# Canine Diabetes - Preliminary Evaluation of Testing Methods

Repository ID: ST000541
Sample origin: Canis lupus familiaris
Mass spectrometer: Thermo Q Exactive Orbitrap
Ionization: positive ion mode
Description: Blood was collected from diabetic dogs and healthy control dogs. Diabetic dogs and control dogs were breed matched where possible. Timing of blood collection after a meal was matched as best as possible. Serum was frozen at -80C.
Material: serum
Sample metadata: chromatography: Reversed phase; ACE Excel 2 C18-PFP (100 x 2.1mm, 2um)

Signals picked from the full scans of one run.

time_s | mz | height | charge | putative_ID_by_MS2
77 | 189.0867 | 7.6e6 | 1 |
77 | 211.0685 | 1.7e6 | 1 |
79 | 102.0549 | 1.6e6 | - |
79 | 219.1335 | 9.8e5 | - |
80 | 180.0686 | 5.8e6 | 1 |
82 | 113.0345 | 1.2e6 | - |
84 | 150.0581 | 8.3e7 | 1 | Methionine, C5H11NO2S [M+H]+
84 | 141.9584 | 5.3e6 | 1 |
84 | 104.0528 | 3.3e6 | 1 | C4H10NS+
84 | 166.0530 | 2.0e6 | 1 |
84 | 148.0427 | 1.9e6 | 1 |
85 | 133.0316 | 8.6e6 | 1 |
85 | 267.0581 | 1.1e6 | 1 |
86 | 245.0762 | 2.7e6 | 1 | C9H13N2O6+
86 | 171.5337 | 1.1e6 | - |
87 | 136.0617 | 1.0e6 | 1 |
89 | 134.0810 | 3.1e6 | 1 | C5H12NO3+
89 | 129.0520 | 1.2e6 | - |
89 | 186.1121 | 2.3e6 | 1 | C9H16NO3+
94 | 130.0974 | 2.2e6 | 1 |
94 | 274.1027 | 8.4e7 | 1 |
94 | 142.0609 | 2.3e7 | 1 |
94 | 547.1986 | 5.0e6 | 1 |
94 | 88.0232 | 2.6e6 | - |
94 | 124.0505 | 1.4e6 | 1 |
94 | 296.0844 | 1.3e6 | 1 |
95 | 123.0552 | 4.0e6 | 1 | C6H7N2O+
95 | 83.0604 | 1.1e6 | 1 |
96 | 141.0657 | 1.1e7 | - |
96 | 244.0923 | 2.0e6 | 1 |
96 | 112.0504 | 1.4e6 | 1 |
97 | 146.0921 | 2.8e6 | 1 | 4-guanidinobutanoic acid, C5H11N3O2 [M+H]+
98 | 167.0925 | 1.4e6 | 1 |
104 | 162.0758 | 1.2e6 | 1 |
104 | 150.0581 | 1.1e6 | 1 |
108 | 148.0966 | 4.2e6 | 1 | C6H14NO3+
108 | 130.0498 | 3.5e7 | 1 |
108 | 169.0353 | 4.8e6 | 1 | Uric acid, C5H4N4O3 [M+H]+
108 | 152.0316 | 2.2e6 | 1 |
108 | 134.5337 | 1.9e6 | - |
110 | 132.0653 | 5.0e6 | 1 | C5H10NO3+
110 | 204.0974 | 2.2e6 | 1 | C7H14N3O4+
118 | 139.0500 | 2.6e6 | 1 | C6H7N2O2+
119 | 155.0812 | 7.2e6 | 1 |
119 | 128.0705 | 1.1e6 | 1 |
120 | 137.0457 | 3.1e7 | 1 |
120 | 159.0274 | 4.5e6 | 1 |
120 | 295.0656 | 2.6e6 | 1 |
120 | 109.5204 | 2.3e6 | - |
120 | 103.0389 | 1.9e6 | 1 |
120 | 182.1033 | 1.7e6 | 1 |
120 | 125.0209 | 1.3e6 | 1 |
120 | 121.0283 | 1.0e6 | - |
120 | 197.9844 | 1.0e6 | 1 |
127 | 87.0441 | 6.8e6 | 1 |
127 | 133.0333 | 2.5e6 | - |
127 | 127.0364 | 1.9e6 | 1 |
127 | 189.0067 | 1.9e6 | 1 |
127 | 204.9790 | 1.9e6 | 1 |
127 | 113.0309 | 1.8e6 | - |
127 | 105.0546 | 1.5e6 | 1 |
127 | 122.0362 | 1.2e6 | - |
129 | 142.0609 | 7.7e6 | 1 |
129 | 258.1078 | 6.3e6 | 1 |
132 | 112.0504 | 5.6e6 | 1 | C4H6N3O+
132 | 250.0791 | 2.5e6 | 1 | C9H13N3NaO4+
132 | 160.0964 | 2.2e6 | 1 |
132 | 228.0972 | 1.7e6 | 1 |
133 | 132.1017 | 5.4e8 | 1 |
133 | 86.0964 | 4.1e7 | 1 | C5H12N+
133 | 154.0835 | 6.1e6 | 1 |
133 | 133.0990 | 1.9e6 | - |
137 | 101.0233 | 2.1e6 | 1 | C4H5O3+
139 | 220.0997 | 1.9e7 | 1 | C9H18NO3S+
139 | 130.0499 | 1.3e7 | 1 |
139 | 133.0332 | 7.9e6 | 1 |
139 | 122.0362 | 5.1e6 | 1 |
139 | 176.0515 | 4.3e6 | 2 |
139 | 144.5412 | 3.7e6 | 1 |
139 | 189.0066 | 3.6e6 | 1 |
139 | 142.0385 | 2.0e6 | 1 |
139 | 204.9790 | 1.7e6 | 1 |
139 | 207.0172 | 1.7e6 | 1 |
139 | 101.5229 | 1.1e6 | - |
140 | 110.5282 | 3.7e6 | 1 |
140 | 87.0441 | 2.0e6 | 1 |
140 | 128.0454 | 2.0e6 | 1 |
140 | 242.0815 | 1.6e6 | 1 | C9H17NNaO3S+
140 | 113.0309 | 1.6e6 | - |
140 | 105.0546 | 1.4e6 | 1 | C4H9O3+
143 | 147.0762 | 2.0e6 | 1 | C5H11N2O3+
143 | 129.0657 | 1.2e6 | 1 |
146 | 153.0404 | 6.8e6 | 1 |
148 | 142.1644 | 2.4e7 | 1 |
148 | 96.1591 | 9.8e5 | - |
149 | 141.1581 | 2.9e6 | - |
150 | 132.1017 | 8.5e8 | 1 | C6H14NO2+
150 | 86.0964 | 5.5e7 | 1 |
150 | 138.1217 | 2.9e7 | 1 |
150 | 154.0835 | 1.3e7 | 1 |
150 | 87.0997 | 3.1e6 | - |
150 | 133.0991 | 2.6e6 | - |
150 | 91.1131 | 1.7e6 | - |
152 | 70.0126 | 1.1e6 | - |
155 | 166.0720 | 1.4e6 | 1 |
157 | 118.9425 | 1.1e6 | - |
173 | 139.0501 | 2.3e6 | 1 | C6H7N2O2+
174 | 258.1079 | 2.4e6 | 1 |
174 | 162.0580 | 1.7e6 | - |
177 | 159.9689 | 3.2e6 | - |
180 | 294.1540 | 1.3e6 | 1 |
182 | 160.1329 | 1.5e6 | 1 |
202 | 140.0680 | 1.5e6 | - |
203 | 182.0809 | 7.7e7 | 1 | C9H12NO3+
203 | 188.1008 | 1.0e7 | 1 |
203 | 165.0544 | 6.9e6 | 1 |
203 | 136.0755 | 4.4e6 | 1 | C8H10NO+
203 | 204.0627 | 3.2e6 | 1 |
224 | 164.0736 | 2.5e6 | 1 |
225 | 147.0472 | 3.6e6 | 1 |
227 | 214.1069 | 2.2e6 | 1 | C10H16NO4+
230 | 204.1339 | 2.5e6 | 1 | C8H18N3O3+
273 | 143.9966 | 2.3e6 | - |
284 | 120.9807 | 1.3e6 | - |
284 | 136.9530 | 1.0e6 | - |
287 | 84.9597 | 1.8e6 | 1 |
287 | 130.9652 | 1.0e6 | - |
288 | 88.0232 | 2.8e6 | - |
290 | 204.1227 | 4.6e7 | 1 | Acetylcarnitine, C9H18NO4 [M]+
314 | 102.9702 | 3.0e6 | - |
319 | 148.9756 | 1.4e6 | - |
335 | 79.0179 | 3.3e6 | 1 |
341 | 268.1034 | 1.7e7 | 1 |
341 | 140.0680 | 1.4e6 | 1 |
341 | 290.0852 | 1.1e6 | 1 |
352 | 182.9848 | 2.7e6 | - |
352 | 222.0789 | 1.4e6 | 1 |
356 | 198.2087 | 2.3e7 | 2 |
356 | 132.4750 | 1.1e7 | 3 |
356 | 395.4100 | 1.9e6 | 1 |
359 | 229.1541 | 6.1e6 | 1 |
362 | 174.1234 | 6.5e6 | 1 |
362 | 202.1797 | 2.6e6 | 1 | 4-Hydroxy-1-(2-hydroxyethyl)-2,2,6,6-tetramethylpiperidine, C11H23NO2 [M+H]+
366 | 137.0456 | 8.2e7 | 1 |
366 | 269.0874 | 4.4e7 | 1 |
366 | 537.1681 | 2.4e6 | 1 |
366 | 559.1501 | 2.2e6 | 1 |
366 | 174.5341 | 1.4e6 | - |
366 | 138.0427 | 1.1e6 | - |
367 | 99.5311 | 7.3e6 | 1 |
367 | 83.0604 | 4.1e6 | - |
367 | 291.0691 | 3.3e6 | 1 |
369 | 234.1152 | 6.9e6 | 1 | C10H20NO3S+
369 | 130.0497 | 3.3e6 | 1 |
373 | 241.1540 | 1.1e6 | 1 | C12H21N2O3+
374 | 284.0981 | 1.4e7 | 1 | C10H14N5O5+
374 | 152.0564 | 5.0e6 | - |
374 | 125.9861 | 4.3e6 | - |
375 | 306.0800 | 3.8e6 | 1 |
375 | 166.0860 | 4.5e8 | 1 | C9H12NO2+
375 | 120.0806 | 6.3e7 | 1 | C8H10N+
375 | 172.1059 | 4.3e7 | 1 |
375 | 126.1007 | 4.5e6 | 1 |
375 | 188.0677 | 2.7e6 | 1 |
375 | 149.0595 | 2.7e6 | 1 |
375 | 131.0491 | 2.2e6 | 1 | C9H7O+
375 | 171.1024 | 1.6e6 | - |
375 | 103.0540 | 1.5e6 | 1 |
376 | 83.0604 | 6.1e6 | 1 |
382 | 140.0453 | 1.4e7 | 1 | C5H6N3O2+
382 | 256.0922 | 1.9e6 | - |
382 | 278.0742 | 1.7e6 | 1 |
384 | 212.0913 | 3.9e6 | 1 |
385 | 142.0335 | 1.1e6 | - |
387 | 157.0833 | 1.4e6 | 1 |
390 | 209.0916 | 9.4e6 | 1 |
395 | 194.1172 | 1.4e6 | - |
396 | 70.0125 | 1.3e6 | - |
398 | 220.1174 | 1.9e6 | - |
398 | 158.0809 | 1.0e6 | 1 |
399 | 217.1042 | 3.1e6 | - |
399 | 195.1222 | 2.5e6 | 1 |
402 | 218.1382 | 1.2e7 | 1 |
403 | 186.1848 | 1.8e6 | 1 |
404 | 146.1173 | 1.7e6 | 1 | C7H16NO2+
405 | 202.1433 | 2.0e6 | 1 | C10H20NO3+
408 | 158.9610 | 1.1e6 | - |
409 | 135.1014 | 2.8e6 | 1 |
409 | 157.0833 | 2.1e6 | 1 |
410 | 189.1019 | 1.7e6 | - |
411 | 177.1019 | 7.2e6 | 1 |
411 | 160.0754 | 7.0e6 | 1 |
415 | 81.5205 | 4.8e6 | - |
417 | 130.0650 | 1.5e7 | 1 |
418 | 189.1019 | 1.3e6 | 1 | C11H13N2O+
420 | 81.5205 | 5.2e6 | - |
420 | 145.0350 | 1.2e6 | - |
423 | 81.5204 | 5.5e6 | - |
425 | 114.0913 | 5.3e6 | 1 |
425 | 210.0756 | 3.4e6 | 1 |
426 | 160.0965 | 2.1e6 | 1 |
428 | 161.0628 | 2.0e6 | 1 | C7H13O2S+
428 | 178.0893 | 1.9e6 | 1 | C7H16NO2S+
431 | 236.0945 | 1.5e6 | 1 | C9H18NO4S+
433 | 247.1282 | 1.0e6 | 1 | C10H19N2O5+
433 | 90.5259 | 2.1e7 | - |
433 | 98.5121 | 4.8e6 | - |
433 | 134.0962 | 1.7e6 | 1 | C9H12N+
435 | 140.0680 | 1.7e6 | 1 |
438 | 81.5204 | 6.5e6 | - |
439 | 144.1380 | 5.9e6 | 1 |
439 | 300.2009 | 1.0e6 | 1 | C12H26O7 [M+NH4]+
440 | 261.1438 | 3.2e6 | - |
440 | 150.1274 | 2.4e6 | 1 | C10H16N+
441 | 232.1538 | 1.4e6 | 1 | CAR 4:0, C11H21NO4 [M+H]+
442 | 302.1954 | 1.7e6 | 1 |
446 | 202.0858 | 5.3e7 | 1 | C12H12NO2+
446 | 232.1537 | 4.5e6 | 1 | CAR 4:0, C11H21NO4 [M+H]+
446 | 224.0676 | 1.5e6 | 1 |
451 | 149.1170 | 1.8e6 | - | C7H17O3+
452 | 171.0988 | 2.5e6 | 1 |
452 | 218.0807 | 1.4e6 | - |
452 | 91.0273 | 1.5e6 | - |
454 | 174.0546 | 2.8e6 | 1 | C10H8NO2+
455 | 229.1177 | 3.7e6 | - | C10H17N2O4+
456 | 89.5067 | 1.0e6 | - |
458 | 205.0969 | 7.5e8 | 1 |
458 | 188.0703 | 2.0e8 | 1 |
458 | 208.1152 | 1.1e8 | 1 |
458 | 191.0890 | 2.4e7 | 1 |
458 | 83.0603 | 1.3e7 | 1 |
458 | 227.0785 | 9.8e6 | 1 |
458 | 409.1862 | 7.6e6 | 1 |
458 | 167.0125 | 5.5e6 | - |
458 | 159.0914 | 4.7e6 | 1 |
458 | 130.0646 | 4.2e6 | 1 |
458 | 118.0861 | 3.9e6 | 1 |
458 | 146.0598 | 3.6e6 | 1 |
458 | 132.0808 | 2.5e6 | 1 |
458 | 412.2050 | 2.2e6 | - |
458 | 118.0649 | 1.7e6 | - |
458 | 160.0756 | 1.6e6 | - | C10H10NO+
458 | 144.0806 | 1.6e6 | 1 |
458 | 117.0564 | 1.6e6 | - |
458 | 230.0973 | 1.4e6 | - |
458 | 289.0491 | 1.2e6 | 1 |
458 | 207.1100 | 1.1e6 | - |
458 | 143.0724 | 1.1e6 | - |
458 | 163.0520 | 1.0e6 | 2 |
458 | 111.0390 | 8.8e6 | - |
460 | 140.0679 | 1.5e6 | - |
461 | 190.0495 | 1.2e7 | 1 |
461 | 89.5067 | 1.0e6 | - |
461 | 225.1227 | 1.5e6 | 1 |
465 | 295.1282 | 1.0e6 | - |
467 | 138.0911 | 1.6e6 | 1 |
469 | 130.1588 | 1.3e6 | 1 |
473 | 198.1061 | 2.8e7 | 1 |
473 | 180.0698 | 1.6e6 | - |
478 | 81.5205 | 8.7e6 | - |
479 | 246.1694 | 9.9e5 | - |
483 | 174.1121 | 5.4e6 | 1 | C8H16NO3+
483 | 128.1068 | 1.9e6 | 1 | C7H14NO+
483 | 147.5596 | 1.0e6 | - |
486 | 217.0967 | 4.1e7 | 1 |
486 | 220.1153 | 7.5e6 | 1 |
486 | 144.0805 | 3.5e6 | 1 |
487 | 246.1694 | 3.1e6 | - |
489 | 89.5067 | 1.1e6 | - |
494 | 174.1121 | 3.3e7 | 1 |
494 | 147.5596 | 5.8e6 | - |
494 | 128.1068 | 5.2e6 | 1 | C7H14NO+
494 | 156.1016 | 4.3e6 | 1 | C8H14NO2+
494 | 132.1017 | 4.2e6 | 1 | C6H14NO2+
494 | 168.0729 | 2.3e6 | 2 |
494 | 234.1310 | 1.8e6 | 1 |
494 | 156.5649 | 1.5e6 | - |
494 | 86.0963 | 1.2e6 | - |
496 | 194.0807 | 3.5e6 | 1 |
499 | 89.5067 | 1.2e6 | - |
507 | 206.0840 | 7.6e6 | 1 |
507 | 163.5455 | 2.2e6 | 2 |
510 | 134.0446 | 2.0e7 | 1 |
510 | 149.5207 | 8.0e6 | - |
510 | 178.0342 | 4.0e6 | - | C5H8NO6+
510 | 138.0128 | 1.7e6 | - |
510 | 116.0341 | 9.9e5 | - |
510 | 129.0075 | 9.7e5 | - |
513 | 89.5067 | 1.3e6 | - |
514 | 148.0516 | 1.1e6 | - |
517 | 89.5066 | 1.3e6 | - |
520 | 212.1176 | 3.5e6 | 1 |
521 | 167.0828 | 1.9e7 | 1 |
521 | 189.0646 | 1.6e6 | 1 |
521 | 139.0516 | 1.1e6 | - |
525 | 89.5067 | 1.3e6 | - |
526 | 163.1325 | 1.4e7 | 1 |
526 | 185.1144 | 1.1e7 | 1 |
526 | 208.0963 | 1.7e6 | 1 |
526 | 180.1590 | 1.6e6 | 1 |
526 | 107.0701 | 1.6e6 | 1 |
526 | 142.0699 | 1.1e6 | - |
534 | 239.0883 | 2.0e6 | 1 |
540 | 89.5067 | 1.4e6 | - |
543 | 178.0859 | 3.9e6 | 1 |
544 | 132.0806 | 1.3e6 | 1 |
545 | 89.5066 | 1.3e6 | - |
548 | 89.5066 | 1.2e6 | - |
551 | 247.1070 | 2.0e6 | 1 |
552 | 352.1646 | 2.9e6 | 1 |
553 | 155.0594 | 1.9e6 | 2 |
554 | 206.0807 | 3.0e6 | 1 |
554 | 163.5439 | 1.4e6 | 2 |
559 | 171.1488 | 1.9e6 | 1 |
559 | 183.0778 | 1.3e6 | - |
560 | 89.5067 | 1.3e6 | - |
561 | 191.1273 | 3.3e6 | 1 |
561 | 213.1092 | 2.9e6 | 1 |
561 | 220.0996 | 1.8e6 | 1 | C9H18NO3S+
561 | 101.0599 | 1.3e6 | - |
574 | 89.5066 | 1.4e6 | - |
575 | 200.0701 | 2.4e6 | 1 |
584 | 89.5066 | 1.4e6 | - |
586 | 233.0778 | 1.5e6 | 1 |
590 | 89.5067 | 1.3e6 | - |
591 | 176.0702 | 9.8e5 | - |
594 | 185.0804 | 7.5e6 | 1 |
595 | 81.5204 | 1.0e7 | 1 |
595 | 102.5352 | 5.3e6 | - |
595 | 89.5066 | 1.4e6 | - |
595 | 110.5217 | 9.6e5 | - |
596 | 102.0338 | 6.3e7 | 1 |
596 | 110.0200 | 1.1e7 | - |
596 | 94.0451 | 1.8e6 | - |
599 | 127.0388 | 1.6e6 | - | C6H7O3+
600 | 516.2981 | 6.8e6 | 1 |
600 | 498.2876 | 5.3e6 | 1 |
600 | 533.3246 | 4.7e6 | 1 |
600 | 480.2771 | 2.3e6 | 1 |
600 | 538.2799 | 1.2e6 | 1 |
600 | 554.2448 | 1.2e6 | 1 |
600 | 462.2661 | 1.1e6 | 1 |
600 | 182.0809 | 7.6e7 | 1 |
600 | 83.0604 | 1.3e7 | 1 |
600 | 173.5389 | 8.2e6 | 2 |
600 | 226.0704 | 7.8e6 | 1 |
600 | 165.0544 | 6.1e6 | 1 |
600 | 136.0755 | 5.0e6 | 1 |
600 | 180.0653 | 2.7e6 | 1 |
600 | 153.0256 | 2.1e6 | 2 |
600 | 162.0309 | 1.5e6 | - |
600 | 151.5440 | 1.1e6 | 2 |
600 | 123.0440 | 1.0e6 | - |
607 | 89.5066 | 1.3e6 | - |
612 | 122.5470 | 7.6e6 | - |
621 | 89.5066 | 1.2e6 | - |
633 | 244.1902 | 2.5e6 | 1 | C13H26NO3+
635 | 427.2657 | 1.2e6 | 1 |
637 | 227.1636 | 1.2e6 | 1 | C13H23O3+
640 | 237.0864 | 1.3e6 | 1 |
642 | 277.1428 | 1.4e6 | - |
649 | 500.3033 | 1.8e6 | 1 |
651 | 246.2421 | 1.1e6 | 1 |
653 | 130.0861 | 2.1e7 | 1 |
653 | 132.1017 | 1.3e7 | 1 |
653 | 176.0914 | 8.4e6 | 1 | C7H14NO4+
653 | 147.0676 | 2.9e6 | - |
653 | 126.5545 | 2.4e6 | - |
653 | 135.5597 | 1.7e6 | - |
653 | 158.0809 | 1.6e6 | 1 | C7H12NO3+
653 | 169.0624 | 1.3e6 | 2 |
657 | 331.2470 | 4.0e6 | 1 | C18H35O5+
657 | 140.0680 | 1.7e6 | 1 |
657 | 295.2260 | 1.7e6 | 1 | C18H31O3+
657 | 226.1270 | 1.3e6 | 2 |
664 | 331.2470 | 5.9e6 | 1 | C18H35O5+
664 | 226.1270 | 1.2e6 | 2 |
664 | 353.2290 | 1.2e6 | 1 |
664 | 427.2658 | 1.1e6 | 1 |
668 | 163.1114 | 5.6e6 | 1 | C11H15O+
673 | 74.0601 | 9.7e5 | - |
679 | 228.1953 | 1.1e7 | 1 | C13H26NO2+
679 | 250.1770 | 8.6e6 | 1 |
679 | 158.1536 | 1.6e6 | 1 | C9H20NO+
681 | 81.5204 | 6.7e6 | - |
685 | 166.0859 | 5.4e7 | 1 | C9H12NO2+
685 | 120.0806 | 8.0e6 | 1 | C8H10N+
685 | 165.5415 | 5.8e6 | 2 |
685 | 210.0755 | 4.2e6 | 1 |
685 | 164.0704 | 1.8e6 | 1 |
685 | 145.0282 | 1.4e6 | - |
685 | 143.5466 | 1.1e6 | - |
687 | 249.0862 | 2.6e7 | 1 |
687 | 205.0967 | 2.1e7 | 1 | C11H13N2O2+
687 | 188.0701 | 6.8e6 | 1 |
687 | 279.0925 | 3.0e6 | 1 |
687 | 185.0468 | 2.4e6 | 2 |
687 | 305.1486 | 2.4e6 | 1 |
687 | 164.5336 | 1.7e6 | 2 |
687 | 327.1305 | 1.1e6 | - |
